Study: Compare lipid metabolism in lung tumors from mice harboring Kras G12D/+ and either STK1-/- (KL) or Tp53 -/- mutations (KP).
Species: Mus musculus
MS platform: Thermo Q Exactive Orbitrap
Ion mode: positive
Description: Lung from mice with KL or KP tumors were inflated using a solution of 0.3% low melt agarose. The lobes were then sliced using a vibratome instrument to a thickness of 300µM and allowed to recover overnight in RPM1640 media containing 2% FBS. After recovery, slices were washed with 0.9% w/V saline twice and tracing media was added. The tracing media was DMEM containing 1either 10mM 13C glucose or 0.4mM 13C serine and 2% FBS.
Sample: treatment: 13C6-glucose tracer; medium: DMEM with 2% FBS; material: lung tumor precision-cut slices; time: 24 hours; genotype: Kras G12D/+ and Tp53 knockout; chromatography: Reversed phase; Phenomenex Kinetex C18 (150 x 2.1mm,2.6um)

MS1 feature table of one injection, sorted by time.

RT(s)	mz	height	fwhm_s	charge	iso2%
826	590.587	4.2e6	5	1	-
826	609.524	2.7e6	6	-	-
826	962.758	1.6e6	5	1	-
826	849.684	1.6e6	15	-	-
826	885.814	1.5e6	16	-	-
826	648.575	1.2e6	5	-	-
826	725.531	1.1e6	20	-	-
826	887.820	1.1e6	26	-	-
826	838.768	3.3e6	13	-	-
826	859.794	3.1e6	19	1	-
826	688.621	2.1e6	5	1	-
827	732.591	3.0e6	6	-	-
827	881.801	1.0e6	19	-	-
828	951.822	9.5e6	18	1	12
828	900.784	2.5e6	17	-	-
828	844.734	2.0e6	6	1	35
828	576.507	9.4e5	5	-	-
828	876.685	2.8e6	7	1	-
828	674.636	1.9e6	8	-	-
828	938.818	1.6e6	19	-	-
828	834.791	1.2e6	20	-	-
828	847.626	1.0e6	37	-	-
829	837.765	5.8e6	15	-	-
829	691.598	5.4e6	6	-	-
829	896.693	4.5e6	7	1	25
829	834.755	3.3e6	12	1	-
829	945.731	2.9e6	15	-	-
829	810.787	2.3e6	12	-	-
829	878.791	2.1e6	18	-	-
829	1028.790	1.8e6	6	1	-
829	817.809	1.8e6	10	-	-
829	880.737	1.5e6	16	1	-
829	674.571	1.5e6	5	1	-
829	884.809	1.3e6	12	-	-
829	599.502	1.2e6	10	1	-
829	715.597	1.2e6	8	-	-
829	802.759	1.2e6	13	-	-
829	839.771	1.1e6	13	-	-
829	853.642	1.0e6	7	-	-
829	971.790	9.5e5	16	-	-
829	816.807	9.3e5	13	-	-
829	654.618	8.6e6	8	1	-
829	808.622	6.4e6	7	1	23
829	806.758	1.7e6	20	-	-
829	821.823	1.5e6	15	-	-
829	631.548	1.2e6	12	-	-
829	664.603	1.2e6	5	-	-
829	804.766	1.2e6	16	-	-
829	972.772	1.1e6	10	1	-
829	733.593	1.1e6	10	-	-
830	670.537	2.0e6	6	1	-
830	812.793	2.0e6	11	-	-
830	819.816	1.6e6	14	-	-
830	825.837	1.2e6	12	-	-
830	804.649	1.1e6	9	1	-
830	789.548	1.1e6	23	-	-
830	648.556	5.5e6	6	1	-
830	858.791	4.9e6	19	-	-
830	772.274	2.7e6	6	-	-
830	931.764	2.1e6	13	1	-
830	814.799	1.1e6	15	-	-
830	837.548	1.0e6	37	-	-
830	914.662	9.7e5	8	-	-
831	667.527	9.1e6	6	1	13
831	895.689	7.8e6	7	-	-
831	673.632	7.3e6	8	-	-
831	630.544	2.8e6	14	-	-
831	712.588	2.7e6	7	1	-
831	808.780	1.9e6	13	-	-
831	792.567	1.7e6	26	-	-
831	774.272	1.3e6	5	-	-
831	683.501	9.7e5	6	-	-
832	964.774	1.0e6	7	-	-
832	822.826	9.9e5	13	-	-
833	585.524	1.0e7	6	1	10
833	796.739	7.4e6	14	1	30
833	809.783	3.6e6	13	-	-
833	807.778	2.5e6	13	-	-
833	774.637	2.0e6	10	1	-
833	641.491	2.0e6	5	1	-
833	694.610	1.6e6	8	-	-
833	875.703	1.5e6	9	-	-
833	656.561	1.4e6	17	-	-
833	773.275	1.4e6	6	-	-
833	789.621	1.2e6	12	-	-
833	818.813	1.0e6	15	-	-
833	929.757	1.0e7	14	1	-
833	976.834	9.8e6	18	-	-
833	871.690	9.0e6	8	1	35
833	929.838	4.3e6	18	-	-
833	811.790	3.6e6	14	-	-
833	961.899	3.4e6	20	1	-
833	653.551	3.1e6	8	1	-
833	830.664	2.2e6	12	-	-
833	568.529	2.1e6	6	1	-
833	805.769	2.0e6	15	1	-
833	624.555	1.9e6	11	-	-
833	946.735	1.7e6	15	-	-
833	738.603	1.6e6	10	1	-
833	803.762	1.6e6	11	-	-
833	823.830	1.5e6	14	-	-
833	600.556	1.4e6	6	-	-
833	815.803	1.3e6	10	-	-
833	622.549	1.3e6	6	-	-
833	806.570	9.8e5	8	-	-
833	820.820	9.7e5	17	-	-
834	565.519	2.3e6	6	-	-
834	813.796	2.0e6	14	-	-
834	806.718	1.7e6	5	1	-
834	840.575	1.3e6	39	1	-
834	675.532	1.3e6	5	1	-
834	986.911	1.2e6	20	-	-
834	657.566	1.2e6	6	-	-
834	758.606	7.1e6	8	1	-
834	646.537	3.3e6	7	1	-
834	891.727	2.4e6	25	-	-
834	970.787	1.1e6	20	-	-
835	643.527	6.6e6	7	1	-
835	621.546	2.9e6	7	-	-
835	942.695	2.6e6	7	-	-
835	811.643	1.5e6	7	-	-
835	883.794	1.3e6	17	-	-
835	509.493	1.2e6	19	-	-
835	881.827	1.2e6	19	-	-
835	939.821	1.2e6	20	-	-
835	718.641	9.9e5	12	-	-
835	831.667	9.4e5	14	-	-
835	783.764	2.5e6	12	1	-
835	549.488	1.5e6	38	-	-
835	655.561	1.2e6	8	-	-
836	801.658	1.5e6	8	-	-
836	930.841	1.4e6	18	-	-
836	977.838	6.6e6	18	1	15
836	716.634	5.6e6	13	1	-
836	810.639	2.5e6	7	-	-
836	883.773	1.0e6	13	-	-
836	886.858	9.3e5	12	-	-
837	960.896	5.5e6	20	-	-
837	670.611	5.4e6	5	1	-
837	776.653	4.9e6	7	1	18
837	982.880	2.0e6	19	1	-
837	631.622	1.8e6	6	-	-
837	951.802	1.4e6	9	-	-
837	943.698	1.4e6	7	-	-
837	656.595	1.3e6	5	1	-
837	927.743	1.0e6	11	-	-
837	523.509	9.7e5	6	-	-
837	800.654	3.2e6	8	-	-
837	973.799	2.2e6	16	1	-
837	959.883	1.9e6	18	-	-
837	654.649	1.4e6	4	-	-
838	853.716	2.3e6	7	1	-
838	688.588	1.0e7	7	1	14
838	761.625	1.1e6	8	-	-
839	593.598	1.0e7	6	1	12
839	692.655	5.0e6	7	1	16
839	932.807	4.2e6	14	-	-
839	714.603	3.4e6	8	-	-
839	782.760	3.4e6	15	-	-
839	876.647	2.2e6	6	1	-
839	972.802	2.0e6	12	-	-
839	684.650	1.8e6	6	1	-
839	671.561	1.8e6	6	-	-
839	692.601	1.7e6	16	-	-
839	717.614	9.8e5	9	-	-
839	834.680	6.7e6	6	1	16
839	1001.837	3.7e6	23	-	-
840	824.737	8.1e6	6	-	-
840	826.741	3.3e6	12	-	-
840	852.684	3.1e6	15	1	16
840	927.802	2.8e6	9	-	-
840	836.773	2.4e6	12	-	-
840	838.782	1.7e6	12	-	-
840	1014.755	1.4e6	11	-	-
840	799.704	1.1e6	5	-	-
840	844.712	9.7e5	3	-	-
840	908.807	8.6e6	22	1	22
840	632.634	5.8e6	6	1	21
840	890.723	3.4e6	26	-	-
840	975.812	3.4e6	14	-	-
840	933.810	3.0e6	25	1	-
840	804.722	2.5e6	6	1	81
840	760.622	2.4e6	7	-	-
840	715.607	1.4e6	9	-	-
840	669.543	1.4e6	4	1	-
841	651.533	4.3e6	4	1	-
841	642.618	3.8e6	6	1	-
841	921.705	2.8e6	6	1	51
841	650.646	2.8e6	4	1	25
841	611.540	2.0e6	7	1	-
841	784.623	1.6e6	13	-	-
841	852.648	1.0e6	10	-	-
841	667.598	8.2e6	6	1	10
841	773.653	7.8e6	6	1	18
841	918.695	7.5e6	6	1	26
841	660.629	5.9e6	6	1	12
841	610.613	1.3e6	5	-	-
841	1015.759	1.0e6	8	-	-
842	681.619	5.2e6	6	1	-
842	802.670	4.8e6	8	1	14
